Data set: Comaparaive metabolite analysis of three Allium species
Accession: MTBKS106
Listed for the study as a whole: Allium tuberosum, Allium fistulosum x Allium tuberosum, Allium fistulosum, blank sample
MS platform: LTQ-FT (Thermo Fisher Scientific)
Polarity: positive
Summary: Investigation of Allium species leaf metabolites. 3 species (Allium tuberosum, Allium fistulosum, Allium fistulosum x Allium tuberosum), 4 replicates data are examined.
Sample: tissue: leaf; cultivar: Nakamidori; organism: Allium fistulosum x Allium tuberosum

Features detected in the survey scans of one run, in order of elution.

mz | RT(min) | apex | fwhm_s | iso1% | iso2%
309.998 | 3.34 | 7.8e5 | 12 | 12 | 32
611.288 | 3.34 | 1.9e5 | 176 | 15 | -
610.295 | 3.34 | 1.1e5 | 7 | 17 | 25
235.181 | 3.61 | 3.6e5 | 16 | 14 | -
609.272 | 3.61 | 3.4e5 | 10 | 31 | -
308.001 | 3.66 | 5.7e5 | 6 | - | -
309.998 | 3.68 | 5.5e5 | 6 | - | -
311.995 | 3.73 | 1.9e5 | 13 | - | -
235.181 | 3.78 | 3.5e5 | 9 | 16 | -
609.272 | 3.85 | 3.5e5 | 10 | - | -
235.181 | 3.85 | 3.1e5 | 7 | - | -
309.998 | 3.97 | 6.6e5 | 26 | 13 | 4
308.001 | 3.97 | 6.6e5 | 25 | - | -
235.181 | 4.00 | 3.4e5 | 16 | - | -
308.001 | 4.07 | 4.9e5 | 26 | - | -
309.998 | 4.29 | 4.8e5 | 16 | 14 | 1
810.430 | 4.41 | 8.1e5 | 6 | - | -
311.996 | 4.53 | 1.8e5 | 10 | - | -
308.001 | 4.58 | 4.9e5 | 16 | - | -
235.181 | 4.70 | 4.0e5 | 38 | 14 | -
308.001 | 4.73 | 7.7e5 | 9 | 11 | 98
609.272 | 4.73 | 5.9e5 | 10 | - | -
311.996 | 4.75 | 1.8e5 | 7 | 22 | 15
308.002 | 4.78 | 4.2e5 | 6 | 21 | -
235.181 | 4.78 | 3.5e5 | 20 | 15 | -
308.002 | 4.99 | 4.1e5 | 7 | - | -
308.001 | 5.19 | 4.6e5 | 13 | - | -
235.181 | 5.19 | 3.4e5 | 16 | 13 | -
609.272 | 5.36 | 3.8e5 | 16 | 28 | -
308.001 | 5.38 | 5.1e5 | 9 | 11 | 106
311.995 | 5.38 | 1.9e5 | 12 | - | -
235.181 | 5.50 | 3.4e5 | 20 | 13 | -
309.998 | 5.72 | 4.6e5 | 20 | - | -
235.181 | 5.72 | 3.5e5 | 15 | 15 | -
609.272 | 5.77 | 3.8e5 | 10 | - | -
308.001 | 5.80 | 5.0e5 | 31 | - | -
235.181 | 5.87 | 3.4e5 | 10 | - | -
810.429 | 5.97 | 1.1e6 | 6 | 93 | -
311.997 | 5.97 | 1.2e5 | 13 | - | -
235.181 | 6.01 | 4.5e5 | 14 | - | -
610.276 | 6.09 | 1.6e5 | 18 | - | -
309.997 | 6.11 | 3.7e5 | 7 | 9 | -
487.166 | 6.19 | 2.0e5 | 5 | - | -
325.113 | 6.25 | 1.5e6 | 7 | - | -
315.129 | 6.28 | 2.3e5 | 8 | 15 | -
476.197 | 6.45 | 1.3e5 | 7 | - | -
458.186 | 6.48 | 1.3e6 | 9 | - | -
800.301 | 6.48 | 4.5e5 | 7 | 28 | -
1142.415 | 6.51 | 2.8e5 | 7 | - | -
157.097 | 6.51 | 1.9e5 | 7 | - | -
685.239 | 6.54 | 3.6e5 | 11 | 30 | -
325.113 | 6.54 | 3.0e5 | 9 | - | -
1027.354 | 6.54 | 3.0e5 | 11 | 38 | -
1369.466 | 6.54 | 1.3e5 | 7 | - | -
1044.381 | 6.57 | 1.1e5 | 13 | 40 | -
235.180 | 6.57 | 1.1e5 | 23 | - | -
712.199 | 6.60 | 3.5e5 | 10 | 58 | -
883.257 | 6.60 | 3.0e5 | 10 | 72 | -
702.265 | 6.60 | 2.6e5 | 15 | 25 | -
1054.313 | 6.60 | 2.6e5 | 11 | 71 | -
541.141 | 6.60 | 2.1e5 | 10 | 44 | -
1225.371 | 6.60 | 1.4e5 | 11 | 62 | -
360.150 | 6.64 | 2.8e5 | 14 | 14 | -
738.151 | 6.64 | 2.0e5 | 11 | 30 | -
381.079 | 6.64 | 1.5e5 | 20 | - | -
723.195 | 6.64 | 1.1e5 | 15 | - | -
370.083 | 6.64 | 1.0e5 | 8 | - | -
235.180 | 6.75 | 1.5e5 | 15 | 18 | -
242.087 | 6.75 | 1.1e5 | 5 | - | -
810.415 | 6.77 | 2.1e5 | 17 | 86 | -
609.280 | 6.80 | 6.4e5 | 18 | 27 | 4
242.087 | 6.80 | 1.2e5 | 11 | - | -
463.130 | 6.80 | 1.1e5 | 13 | 29 | -
378.035 | 6.83 | 1.9e5 | 27 | 23 | -
308.006 | 6.83 | 1.1e5 | 5 | - | -
178.053 | 6.88 | 6.9e5 | 5 | - | -
205.064 | 6.91 | 3.5e6 | 7 | - | -
355.099 | 6.91 | 2.7e6 | 6 | 11 | -
178.053 | 6.91 | 1.4e6 | 4 | 14 | 7
178.052 | 6.91 | 1.9e5 | 8 | - | -
500.142 | 6.91 | 1.5e5 | 6 | - | -
205.064 | 6.93 | 3.6e6 | 6 | - | -
382.110 | 6.93 | 9.2e5 | 6 | - | -
586.063 | 6.93 | 1.9e5 | 6 | - | -
219.080 | 6.93 | 1.6e5 | 7 | - | -
416.158 | 6.95 | 3.1e5 | 5 | - | -
268.104 | 6.95 | 1.2e5 | 5 | - | -
363.996 | 7.03 | 1.4e5 | 16 | - | -
205.064 | 7.09 | 2.3e5 | 8 | - | -
235.181 | 7.45 | 1.2e5 | 7 | - | -
235.180 | 7.64 | 1.3e5 | 20 | - | -
437.973 | 7.75 | 2.2e5 | 27 | - | -
647.075 | 7.78 | 1.9e5 | 27 | 25 | -
438.980 | 7.83 | 2.9e5 | 25 | 10 | -
235.180 | 7.83 | 1.3e5 | 15 | 16 | -
329.007 | 7.86 | 1.1e5 | 39 | - | -
235.181 | 8.21 | 1.2e5 | 8 | - | -
235.180 | 8.53 | 1.2e5 | 29 | - | -
235.181 | 8.58 | 1.1e5 | 6 | 20 | -
235.180 | 8.85 | 1.1e5 | 13 | - | -
